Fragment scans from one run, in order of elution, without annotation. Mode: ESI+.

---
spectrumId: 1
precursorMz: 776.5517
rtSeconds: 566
mz: [117.0868,175.1288,184.0690,185.0728,195.1427,233.1733,361.2781,385.2649,387.2858,603.5332,721.4632,731.5067,773.5342,776.5423]
intensity: [0.42,0.45,1.00,0.15,0.17,0.19,0.16,0.14,0.20,0.13,0.14,0.13,0.18,0.16]

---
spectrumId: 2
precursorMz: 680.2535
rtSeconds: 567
mz: [337.1021,338.1055,365.1338,366.1375]
intensity: [0.44,0.08,1.00,0.26]

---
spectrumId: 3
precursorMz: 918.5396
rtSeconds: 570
mz: [323.1086,326.9129,338.1066,384.7809,539.3879,599.5113,667.4893,723.4763,749.5225,756.5523,782.5564,783.5692,915.7476,916.6886]
intensity: [0.21,0.24,0.22,0.18,0.19,0.19,0.20,0.18,0.20,0.40,1.00,0.32,0.23,0.19]

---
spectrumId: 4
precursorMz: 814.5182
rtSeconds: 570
mz: [131.0739,163.1441,184.0701,337.0938,365.1350,564.3733,629.5444,630.5444,697.4723,698.4698,756.5532,757.5246,810.6028,811.5943]
intensity: [0.07,0.09,1.00,0.10,0.11,0.07,0.13,0.08,0.11,0.12,0.14,0.10,0.11,0.09]

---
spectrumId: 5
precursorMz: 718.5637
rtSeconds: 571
mz: [111.0739,173.1140,184.0701,185.0720,239.2432,337.1036,348.1227,365.1514,377.2316,449.1036,575.5392,576.5156,577.5199,578.5385]
intensity: [0.08,0.08,1.00,0.12,0.07,0.32,0.06,0.06,0.06,0.08,0.06,0.11,0.28,0.08]

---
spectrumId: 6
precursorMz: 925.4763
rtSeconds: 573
mz: [121.1027,127.0669,184.0768,540.4065,606.4462,614.7354,615.5893,756.5483,757.5602,782.5646,783.5848,784.5712,922.0129,923.0104]
intensity: [0.05,0.05,0.07,0.05,0.05,0.06,0.06,0.19,0.08,0.11,0.09,0.05,1.00,0.42]

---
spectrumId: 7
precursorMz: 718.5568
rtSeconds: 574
mz: [184.0716,184.8922,265.2577,308.2736,337.1024,339.2875,340.2941,403.2963,405.1870,541.2970,575.4995,577.5148,650.0699,715.5206]
intensity: [1.00,0.10,0.10,0.09,0.36,0.08,0.09,0.08,0.12,0.08,0.08,0.17,0.09,0.09]

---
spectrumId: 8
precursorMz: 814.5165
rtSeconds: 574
mz: [175.1319,184.0697,185.0770,207.9966,233.1713,337.0971,447.3118,628.5433,629.5432,697.5044,746.4893,756.5491,757.5368,758.5578]
intensity: [0.14,1.00,0.09,0.10,0.11,0.11,0.11,0.12,0.14,0.09,0.12,0.33,0.17,0.16]

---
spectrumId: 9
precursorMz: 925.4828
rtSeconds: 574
mz: [341.3278,587.5479,697.4700,723.5066,724.5424,756.5472,757.5530,782.5820,783.5638,882.4977,922.0115,922.4101,923.0109,923.7017]
intensity: [0.06,0.06,0.10,0.11,0.06,0.19,0.14,0.10,0.10,0.06,1.00,0.06,0.31,0.05]

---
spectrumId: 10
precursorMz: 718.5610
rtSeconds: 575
mz: [124.9959,184.0696,185.0727,186.0776,200.1519,327.1927,337.1008,339.2870,405.1117,466.8163,504.3196,575.5084,577.5151,578.5305]
intensity: [0.07,1.00,0.08,0.12,0.09,0.07,0.44,0.10,0.07,0.08,0.07,0.07,0.23,0.15]

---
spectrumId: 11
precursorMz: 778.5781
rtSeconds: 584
mz: [115.0695,157.1189,175.1317,184.0708,233.1686,387.2888,409.7623,447.2912,505.3405,563.3674,621.4110,723.4844,732.5383,776.5556]
intensity: [0.43,0.61,0.71,0.69,0.80,1.00,0.38,0.39,0.54,0.41,0.36,0.58,0.44,0.93]

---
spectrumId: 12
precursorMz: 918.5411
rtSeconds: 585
mz: [133.0969,156.0925,337.1007,461.4716,503.3126,723.4740,724.4873,781.5558,782.4895,782.5654,782.7957,783.5671,853.7926,918.5313]
intensity: [0.29,0.19,0.25,0.34,0.20,0.29,0.19,0.19,0.19,1.00,0.20,0.72,0.21,0.19]

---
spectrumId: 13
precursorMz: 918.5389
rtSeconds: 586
mz: [164.1105,164.9963,218.9161,294.9052,337.0989,446.6992,496.8169,537.3686,635.4821,743.6741,750.5410,782.5661,783.5540,793.6072]
intensity: [0.12,0.13,0.13,0.13,0.15,0.12,0.15,0.16,0.21,0.12,0.12,1.00,0.29,0.15]

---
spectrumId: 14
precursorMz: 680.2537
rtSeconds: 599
mz: [337.1032,338.1053,365.1338,366.1376]
intensity: [0.43,0.08,1.00,0.26]

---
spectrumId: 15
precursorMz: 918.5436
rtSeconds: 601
mz: [107.0802,156.0866,337.0951,365.1290,392.2476,447.8895,600.5276,723.4955,751.5627,781.5732,782.5630,783.5654,784.5706,915.7402]
intensity: [0.15,0.17,0.23,0.28,0.17,0.16,0.20,0.30,0.23,0.17,1.00,0.37,0.16,0.37]

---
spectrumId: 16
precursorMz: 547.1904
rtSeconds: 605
mz: [105.0275,217.0735,226.9471,233.0699,237.1347,250.8763,258.8221,283.2592,324.9197,337.1023,338.1030,340.1059,367.1589,545.3981]
intensity: [0.05,0.07,0.10,0.21,0.07,0.06,0.08,0.11,0.07,1.00,0.24,0.06,0.05,0.07]

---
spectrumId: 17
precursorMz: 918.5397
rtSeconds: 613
mz: [115.0697,169.1192,179.1106,182.1237,305.8737,505.3475,525.8612,613.4396,721.4675,723.5020,782.5668,783.5657,836.5635,916.6980]
intensity: [0.18,0.21,0.15,0.15,0.18,0.15,0.17,0.17,0.19,0.16,1.00,0.47,0.16,0.28]

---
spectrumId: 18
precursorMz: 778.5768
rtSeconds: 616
mz: [117.0881,157.1202,175.1304,186.1166,215.1411,337.1053,367.2665,389.3029,407.2970,425.3122,505.3376,679.4614,723.5003,776.5604]
intensity: [0.61,0.60,0.55,0.44,0.60,0.75,0.55,0.52,0.55,0.58,0.44,0.51,1.00,0.67]

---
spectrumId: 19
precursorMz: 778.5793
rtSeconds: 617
mz: [117.0862,233.1684,316.2319,331.2212,337.1007,362.2787,418.3061,466.2010,583.4018,639.5750,679.4547,733.5231,775.5670,776.5417]
intensity: [1.00,0.60,0.54,0.69,0.59,0.57,0.55,0.55,0.73,0.81,0.55,0.62,0.81,0.86]

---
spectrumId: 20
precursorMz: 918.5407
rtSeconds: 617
mz: [109.0940,146.9751,175.1306,226.9123,481.2996,524.3351,539.4181,622.4153,723.4792,724.4951,782.5634,783.5836,854.5777,915.7335]
intensity: [0.23,0.28,0.34,0.21,0.23,0.23,0.25,0.23,0.24,0.24,1.00,0.31,0.31,0.30]

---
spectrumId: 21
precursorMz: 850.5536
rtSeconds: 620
mz: [130.0868,146.9778,213.1734,215.1557,283.9954,395.3380,723.4937,733.5836,780.5505,782.5591,783.5892,808.0082,847.6801,848.6863]
intensity: [0.09,0.14,0.09,0.10,0.11,0.10,0.17,0.09,0.11,1.00,0.21,0.10,0.10,0.14]

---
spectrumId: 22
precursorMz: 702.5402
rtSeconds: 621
mz: [163.0716,164.0750,184.0701,226.9476,311.2890,337.2725,338.1025,338.2727,339.2848,364.2611,365.1340,438.2969,587.9028,699.5339]
intensity: [0.12,0.18,0.54,0.11,0.23,0.29,0.11,0.10,0.46,0.30,1.00,0.13,0.11,0.12]

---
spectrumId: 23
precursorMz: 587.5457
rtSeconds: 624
mz: [147.0092,184.8869,227.1050,240.2639,287.9768,291.2173,324.9081,337.1000,338.1060,347.9310,351.8024,365.1303,366.1422,587.5488]
intensity: [0.09,0.14,0.05,0.06,0.05,0.07,0.10,0.07,0.06,0.06,0.05,0.07,0.06,1.00]

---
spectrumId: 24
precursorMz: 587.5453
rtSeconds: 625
mz: [109.1023,161.0107,175.9507,210.9733,216.9171,259.1216,268.9701,269.1521,271.1172,277.1379,291.2128,365.1293,385.0748,587.5482]
intensity: [0.10,0.09,0.06,0.09,0.10,0.07,0.08,0.08,0.07,0.07,0.10,0.10,0.09,1.00]

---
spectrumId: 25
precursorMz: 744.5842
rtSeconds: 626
mz: [136.1198,184.0698,200.9477,226.9466,247.2329,291.8665,311.2901,337.1180,365.1350,477.0062,603.5406,604.5374,605.5419,605.5958]
intensity: [0.06,1.00,0.06,0.18,0.06,0.07,0.13,0.06,0.06,0.06,0.32,0.07,0.08,0.06]

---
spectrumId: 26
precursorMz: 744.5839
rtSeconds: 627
mz: [89.0558,184.0708,185.0747,200.9519,226.9503,248.2411,311.2651,311.2871,337.1017,365.1386,397.3691,603.5235,605.5557,744.5863]
intensity: [0.09,1.00,0.21,0.12,0.14,0.10,0.11,0.11,0.16,0.12,0.09,0.18,0.18,0.15]

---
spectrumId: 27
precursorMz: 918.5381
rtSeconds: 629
mz: [157.1200,189.1611,226.9505,272.1850,338.9914,341.8372,523.4157,620.1803,723.4901,782.5609,783.5560,784.5733,915.7261,916.7504]
intensity: [0.31,0.53,0.24,0.27,0.26,0.34,0.26,0.32,0.29,1.00,0.59,0.30,0.84,0.68]

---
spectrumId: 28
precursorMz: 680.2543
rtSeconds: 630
mz: [337.1043,338.1075,365.1347,366.1382]
intensity: [0.42,0.09,1.00,0.21]

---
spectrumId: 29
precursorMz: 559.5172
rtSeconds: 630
mz: [158.9633,169.0284,200.9509,212.1238,216.9292,235.9748,248.1196,337.0916,365.1303,387.9851,391.3091,481.0186,559.5152]
intensity: [0.04,0.04,0.07,0.04,0.06,0.04,0.05,0.06,0.06,0.04,0.04,0.04,1.00]

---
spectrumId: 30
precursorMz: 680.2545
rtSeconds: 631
mz: [337.1026,338.1046,365.1340,366.1367]
intensity: [0.48,0.08,1.00,0.22]

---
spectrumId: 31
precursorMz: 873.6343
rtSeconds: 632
mz: [115.0734,117.0871,175.1432,216.9183,226.9502,233.1742,349.2696,559.5154,560.5275,561.5158,612.3918,621.4319,806.5784,808.5755]
intensity: [0.15,0.11,0.13,0.15,0.11,0.23,0.12,1.00,0.36,0.11,0.11,0.13,0.11,0.17]

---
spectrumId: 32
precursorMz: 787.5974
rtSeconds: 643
mz: [164.9174,184.0706,216.9153,226.9485,293.6805,337.1183,362.9276,365.1320,445.2280,531.4434,584.5323,603.5245,784.8488,787.5955]
intensity: [0.06,1.00,0.06,0.11,0.07,0.06,0.07,0.07,0.17,0.06,0.06,0.06,0.06,0.15]

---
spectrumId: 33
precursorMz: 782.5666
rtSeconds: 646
mz: [146.9783,175.1323,184.0722,216.9187,226.9477,309.2808,337.1051,338.1021,577.5201,578.5062,599.4941,600.5001,723.4944,782.5604]
intensity: [0.44,0.22,1.00,0.12,0.14,0.12,0.77,0.23,0.16,0.12,0.43,0.18,0.36,0.57]

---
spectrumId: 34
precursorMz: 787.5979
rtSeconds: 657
mz: [143.0056,146.9894,184.0695,185.0779,238.9431,255.1535,271.0397,386.8569,445.2340,504.3427,705.4135,718.6235,783.5742,785.5315]
intensity: [0.05,0.06,1.00,0.09,0.05,0.05,0.07,0.05,0.14,0.07,0.06,0.07,0.08,0.07]

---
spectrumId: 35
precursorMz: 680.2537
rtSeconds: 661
mz: [337.1027,338.1047,365.1338,366.1382]
intensity: [0.46,0.10,1.00,0.21]

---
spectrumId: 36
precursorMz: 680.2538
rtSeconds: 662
mz: [337.1022,338.1044,365.1339,366.1372]
intensity: [0.44,0.10,1.00,0.24]

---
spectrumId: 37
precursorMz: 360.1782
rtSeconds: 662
mz: [77.0318,105.0292,106.0329,163.0729]
intensity: [0.05,1.00,0.14,0.47]

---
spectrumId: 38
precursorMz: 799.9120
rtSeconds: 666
mz: [117.0839,175.1299,215.1409,226.9500,233.1708,247.8258,309.2232,447.2921,505.3333,563.3842,621.4167,679.4567,795.5417,796.5375]
intensity: [0.55,0.69,0.43,0.26,1.00,0.24,0.23,0.26,0.35,0.27,0.29,0.30,0.29,0.23]

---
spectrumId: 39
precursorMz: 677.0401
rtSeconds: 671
mz: [337.1022,338.1058,365.1343,366.1374]
intensity: [0.47,0.07,1.00,0.15]

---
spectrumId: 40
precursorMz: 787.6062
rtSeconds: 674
mz: [152.0786,184.0714,227.1843,337.1004,379.0417,445.2325,446.2330,447.4201,600.5048,718.6371,724.5106,783.6321,785.5802,785.6393]
intensity: [0.06,1.00,0.06,0.06,0.05,0.11,0.11,0.06,0.08,0.08,0.06,0.05,0.06,0.07]

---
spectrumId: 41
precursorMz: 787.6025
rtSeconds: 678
mz: [109.0967,117.0707,184.0688,185.0756,186.0802,203.1726,251.1309,337.1167,445.2248,447.2701,532.4197,603.5285,627.9432,719.6197]
intensity: [0.13,0.07,1.00,0.19,0.07,0.07,0.06,0.12,0.27,0.06,0.06,0.06,0.06,0.09]

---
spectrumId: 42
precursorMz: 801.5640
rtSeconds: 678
mz: [117.0881,157.1171,175.1309,215.1449,226.9498,233.1710,244.1615,273.1827,525.3417,563.3767,621.4146,679.4600,737.5071,795.5490]
intensity: [0.40,0.52,1.00,0.25,0.26,0.72,0.41,0.32,0.24,0.31,0.42,0.28,0.34,0.27]

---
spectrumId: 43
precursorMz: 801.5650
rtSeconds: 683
mz: [117.0859,157.1195,175.1281,233.1725,291.2138,349.2519,362.9214,447.2936,505.3307,563.3702,621.4171,737.5140,738.5048,795.5439]
intensity: [1.00,0.59,0.83,0.93,0.62,0.37,0.38,0.58,0.59,0.44,0.48,0.70,0.37,0.48]

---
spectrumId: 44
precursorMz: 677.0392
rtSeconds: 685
mz: [337.1022,338.1058,365.1337,366.1375]
intensity: [0.41,0.05,1.00,0.14]

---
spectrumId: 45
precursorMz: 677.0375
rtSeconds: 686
mz: [337.1022,338.1058,365.1339,366.1382]
intensity: [0.44,0.06,1.00,0.18]

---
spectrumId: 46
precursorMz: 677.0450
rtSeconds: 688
mz: [337.1031,338.1058,365.1342,366.1375]
intensity: [0.47,0.05,1.00,0.12]

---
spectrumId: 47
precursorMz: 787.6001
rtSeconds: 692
mz: [184.0708,233.1748,263.2066,309.2763,337.1004,340.2818,416.3021,445.2376,446.4080,531.4187,532.4033,665.4164,785.6423,785.6901]
intensity: [1.00,0.10,0.10,0.09,0.19,0.11,0.14,0.39,0.10,0.23,0.09,0.09,0.17,0.15]

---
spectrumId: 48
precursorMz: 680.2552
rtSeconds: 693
mz: [337.1039,338.1068,365.1348,366.1382]
intensity: [0.43,0.09,1.00,0.18]

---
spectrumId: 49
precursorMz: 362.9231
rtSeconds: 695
mz: [77.0341,105.0295,106.0311,157.9473,163.0709,163.1156,164.0678,184.8875,322.3085,324.3659]
intensity: [0.07,1.00,0.23,0.07,0.41,0.05,0.06,0.11,0.04,0.05]

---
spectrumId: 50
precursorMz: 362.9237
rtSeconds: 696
mz: [90.9751,91.0547,105.0290,106.0129,106.0356,120.0798,163.0717,243.0880]
intensity: [0.13,0.05,1.00,0.05,0.24,0.05,0.34,0.10]

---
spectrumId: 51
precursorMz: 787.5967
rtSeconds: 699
mz: [180.0723,184.0695,185.0752,221.1381,226.9460,291.2105,337.1016,389.1700,395.3873,407.3658,445.2302,445.2673,451.1029,783.5929]
intensity: [0.07,1.00,0.12,0.07,0.10,0.07,0.12,0.07,0.07,0.07,0.41,0.12,0.07,0.09]

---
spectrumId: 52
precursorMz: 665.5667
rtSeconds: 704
mz: [96.9181,109.0966,128.0606,158.9590,226.9467,233.9056,256.9653,273.1796,337.1021,351.1965,365.1309,438.2800,511.5640,665.5703]
intensity: [0.09,0.08,0.10,0.08,0.35,0.09,0.09,0.08,0.17,0.09,0.12,0.12,0.12,1.00]

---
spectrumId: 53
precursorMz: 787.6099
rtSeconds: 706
mz: [90.9714,109.0957,117.0885,166.1218,175.1254,184.0706,220.9642,337.0994,445.2254,448.3250,469.3621,667.5261,708.6468,784.6630]
intensity: [0.06,0.06,0.06,0.08,0.06,1.00,0.06,0.11,0.29,0.06,0.06,0.08,0.06,0.08]

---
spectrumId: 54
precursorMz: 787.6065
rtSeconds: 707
mz: [184.0710,185.0732,216.2272,226.9475,251.1323,273.1877,287.0402,318.9791,337.1030,445.2271,446.2411,533.4275,785.6400,787.5981]
intensity: [1.00,0.18,0.08,0.11,0.07,0.07,0.07,0.07,0.14,0.13,0.10,0.07,0.12,0.14]

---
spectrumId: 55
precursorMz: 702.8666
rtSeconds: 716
mz: [158.9604,162.9959,163.0711,184.0919,226.9479,227.9513,317.8815,337.0993,337.2730,340.2825,362.9251,365.1323,366.1449,430.9008]
intensity: [0.10,0.12,0.13,0.08,0.25,0.13,0.09,0.09,0.08,0.10,0.11,1.00,0.09,0.07]

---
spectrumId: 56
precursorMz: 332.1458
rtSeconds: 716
mz: [105.0279,106.0321,149.0561,150.0616]
intensity: [0.45,0.09,1.00,0.12]

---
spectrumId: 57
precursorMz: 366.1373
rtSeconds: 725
mz: [104.0021,109.0948,162.9922,169.1021,169.9885,233.0710,244.1132,298.0928]
intensity: [1.00,0.95,0.62,0.56,0.56,0.63,0.72,0.57]

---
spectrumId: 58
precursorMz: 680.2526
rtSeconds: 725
mz: [337.1020,338.1024,365.1341,366.1374]
intensity: [0.38,0.07,1.00,0.23]

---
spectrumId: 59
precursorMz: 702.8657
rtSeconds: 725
mz: [90.9700,126.1386,158.9612,163.0724,183.1340,226.9489,266.2837,337.1069,339.2784,362.9246,365.1335,430.9155,447.3570,498.8949]
intensity: [0.12,0.09,0.07,0.17,0.07,0.40,0.11,0.09,0.13,0.16,1.00,0.09,0.08,0.07]

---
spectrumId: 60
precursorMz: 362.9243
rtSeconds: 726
mz: [105.0296,105.0625,106.0337,123.0395,163.0710,164.0768,173.0743,207.0969,242.0989,243.0956,244.0964]
intensity: [1.00,0.04,0.10,0.06,0.57,0.10,0.07,0.07,0.07,0.07,0.07]

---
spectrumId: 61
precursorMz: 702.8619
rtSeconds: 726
mz: [115.0663,158.9681,184.0721,203.2052,226.9500,226.9882,243.0941,252.8748,361.0263,363.2669,365.1316,395.3596,430.9064,447.3492]
intensity: [0.08,0.14,0.09,0.08,0.33,0.08,0.09,0.10,0.07,0.08,1.00,0.07,0.08,0.09]

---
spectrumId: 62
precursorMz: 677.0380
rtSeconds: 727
mz: [337.1025,338.1061,365.1342,366.1365]
intensity: [0.50,0.07,1.00,0.15]

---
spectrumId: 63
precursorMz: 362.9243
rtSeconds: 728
mz: [105.0296,106.0317,163.0703,164.0778,165.0853,168.9963,243.0994]
intensity: [1.00,0.22,0.28,0.15,0.06,0.05,0.11]

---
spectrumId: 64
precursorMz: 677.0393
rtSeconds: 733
mz: [337.1007,338.1065,365.1336,366.1374]
intensity: [0.39,0.05,1.00,0.16]

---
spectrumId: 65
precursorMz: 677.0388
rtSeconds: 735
mz: [337.1026,338.1043,365.1340,366.1359]
intensity: [0.46,0.07,1.00,0.14]

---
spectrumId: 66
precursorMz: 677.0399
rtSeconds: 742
mz: [337.1035,338.1065,365.1349,366.1385]
intensity: [0.41,0.05,1.00,0.16]

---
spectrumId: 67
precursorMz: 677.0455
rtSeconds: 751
mz: [337.1037,338.1086,365.1343,366.1395]
intensity: [0.48,0.05,1.00,0.17]

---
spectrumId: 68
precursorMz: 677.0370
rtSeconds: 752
mz: [226.9488,337.1026,338.1047,365.1346,366.1355]
intensity: [0.06,0.48,0.07,1.00,0.15]

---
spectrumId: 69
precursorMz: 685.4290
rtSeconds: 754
mz: [226.9489,244.0997,282.2730,310.9172,338.0989,341.1853,345.1815,365.1355,366.1368,368.1456,480.8551,666.6342,682.5391,685.4360]
intensity: [0.19,0.08,0.07,0.07,0.11,0.07,0.08,0.08,0.08,0.09,0.08,0.13,0.09,1.00]

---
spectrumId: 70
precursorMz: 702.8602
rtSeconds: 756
mz: [158.9597,164.0773,166.1656,184.0723,217.0430,226.9501,229.9577,242.1933,295.1036,337.1034,338.9072,365.1340,430.9164,700.5489]
intensity: [0.13,0.07,0.07,0.10,0.05,0.30,0.06,0.05,0.06,0.12,0.05,1.00,0.06,0.06]

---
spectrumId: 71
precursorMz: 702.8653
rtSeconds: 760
mz: [158.9570,163.0685,226.9466,245.0760,328.8899,339.2901,355.2882,362.9260,365.1327,366.1288,366.9972,411.3609,430.9064,496.3320]
intensity: [0.10,0.13,0.72,0.09,0.08,0.17,0.08,0.08,1.00,0.08,0.08,0.09,0.09,0.09]

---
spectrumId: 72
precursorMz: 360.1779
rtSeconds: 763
mz: [91.0524,105.0287,105.0585,105.0847,106.0355,163.0715,164.0743]
intensity: [0.04,1.00,0.06,0.04,0.11,0.37,0.18]

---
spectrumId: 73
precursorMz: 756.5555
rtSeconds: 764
mz: [184.0691,216.9181,227.1788,256.9602,321.9778,361.2708,365.0666,365.1328,445.2279,554.3567,573.4799,698.4712,752.4818,756.5573]
intensity: [1.00,0.07,0.07,0.13,0.07,0.07,0.08,0.08,0.16,0.08,0.23,0.08,0.07,0.16]

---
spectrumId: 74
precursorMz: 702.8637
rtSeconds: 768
mz: [90.9719,101.0544,158.9583,163.0698,173.1179,216.9220,226.9480,227.9485,230.9826,294.9401,298.9644,337.0958,339.2908,365.1330]
intensity: [0.06,0.06,0.10,0.08,0.07,0.06,0.61,0.07,0.09,0.07,0.06,0.10,0.06,1.00]

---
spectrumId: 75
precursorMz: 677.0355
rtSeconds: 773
mz: [337.1024,338.1057,365.1335,366.1380]
intensity: [0.48,0.06,1.00,0.12]

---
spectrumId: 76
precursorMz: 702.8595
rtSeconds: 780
mz: [123.1145,158.9592,163.0742,173.1157,184.0590,226.9498,327.2300,337.0948,340.2824,362.9214,365.1312,402.3507,409.3621,430.9078]
intensity: [0.08,0.11,0.16,0.08,0.06,0.61,0.06,0.07,0.07,0.23,1.00,0.06,0.06,0.06]

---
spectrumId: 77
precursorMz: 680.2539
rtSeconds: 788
mz: [337.1021,338.1051,365.1341,366.1382]
intensity: [0.39,0.08,1.00,0.21]

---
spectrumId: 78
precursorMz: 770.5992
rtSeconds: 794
mz: [80.9419,146.9761,164.0042,184.0699,184.1582,185.0758,194.9982,627.5363,725.5000,770.5980]
intensity: [0.04,0.08,0.08,1.00,0.05,0.11,0.10,0.05,0.04,0.09]

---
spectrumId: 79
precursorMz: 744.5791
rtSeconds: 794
mz: [121.0956,167.9767,184.0704,184.1130,185.0679,186.0748,226.9582,306.2729,308.2878,342.8576,603.5369,604.5368,605.5463,606.5485]
intensity: [0.04,0.05,1.00,0.06,0.10,0.06,0.04,0.07,0.04,0.04,0.18,0.13,0.18,0.05]

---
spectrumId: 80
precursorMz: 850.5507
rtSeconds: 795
mz: [158.9576,184.0667,226.9513,362.9308,436.8869,575.5056,576.4901,599.4996,723.4932,724.4968,780.5474,782.5652,783.5700,784.5712]
intensity: [0.06,0.07,0.14,0.17,0.08,0.15,0.07,0.28,0.17,0.25,0.08,1.00,0.34,0.12]

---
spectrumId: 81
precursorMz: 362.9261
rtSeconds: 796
mz: [90.9589,90.9724,99.0415,105.0303,108.9827,158.9621,159.9689,163.0721,164.0761,164.9211,197.1156,303.1340,318.1221,319.1662]
intensity: [0.08,0.21,0.09,1.00,0.06,0.06,0.06,0.35,0.09,0.06,0.07,0.06,0.07,0.08]

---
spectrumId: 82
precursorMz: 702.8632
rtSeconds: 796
mz: [184.0690,226.9470,294.9391,337.2801,339.2884,362.9233,364.2572,365.1342,430.9110,431.9160,498.9000,563.5382,564.5402,566.8890]
intensity: [0.69,0.84,0.15,0.24,0.47,0.72,0.14,0.87,1.00,0.18,0.21,0.24,0.14,0.17]

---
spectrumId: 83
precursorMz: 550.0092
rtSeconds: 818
mz: [115.9538,133.9683,151.9785,233.0748,275.0325,337.1010,338.1040,356.9549,415.0748,432.0204,432.4670,496.4927,499.2543,526.9846]
intensity: [0.27,0.24,0.21,0.17,0.09,1.00,0.28,0.09,0.11,0.08,0.09,0.10,0.08,0.20]

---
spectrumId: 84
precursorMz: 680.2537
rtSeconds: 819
mz: [337.1026,338.1057,365.1346,366.1382]
intensity: [0.61,0.21,1.00,0.34]

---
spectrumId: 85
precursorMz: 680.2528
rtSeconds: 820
mz: [337.1021,338.1055,365.1350,366.1390]
intensity: [0.56,0.11,1.00,0.24]

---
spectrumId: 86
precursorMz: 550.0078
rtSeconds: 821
mz: [105.0307,115.9520,133.9666,166.9401,233.0677,337.1065,338.1058,403.8010,441.4612,493.8517,508.9738,517.9856,526.9919,528.0022]
intensity: [0.10,0.18,0.27,0.10,0.10,1.00,0.25,0.10,0.09,0.10,0.16,0.31,0.27,0.19]

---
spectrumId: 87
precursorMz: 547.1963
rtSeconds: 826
mz: [133.9713,233.0777,337.1031,338.1055,338.1741,368.7998,383.1100,399.0757,417.0842,472.3038,485.8246,510.4902,526.9951,527.4826]
intensity: [0.04,0.10,1.00,0.25,0.07,0.04,0.08,0.13,0.04,0.06,0.05,0.05,0.04,0.04]

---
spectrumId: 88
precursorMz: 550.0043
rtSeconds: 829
mz: [95.0086,115.9604,133.9726,149.0536,151.9723,230.9993,233.0746,323.0157,337.1037,338.1047,339.1052,359.8721,395.4736,427.8185]
intensity: [0.09,0.17,0.16,0.10,0.08,0.10,0.19,0.09,1.00,0.16,0.09,0.09,0.09,0.08]

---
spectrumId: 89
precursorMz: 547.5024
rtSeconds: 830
mz: [133.9668,233.0765,337.1030,338.1056,445.0474,455.2206,477.5526]
intensity: [0.10,0.10,1.00,0.09,0.04,0.04,0.05]

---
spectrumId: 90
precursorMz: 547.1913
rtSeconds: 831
mz: [115.9561,233.0765,337.0988,337.9065,338.0771,338.1054,339.1070,372.0151,399.0710,417.0858,448.9655,487.2161,518.7192,525.1015]
intensity: [0.07,0.20,1.00,0.07,0.16,0.25,0.09,0.07,0.09,0.14,0.07,0.07,0.08,0.07]

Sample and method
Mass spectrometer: maXis
Study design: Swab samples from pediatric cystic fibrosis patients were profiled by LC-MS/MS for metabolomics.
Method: maXis LC-MS/MS
Run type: pooled QC
Title: Pediatric CF samples
Tags: Cystic fibrosis, pediatric
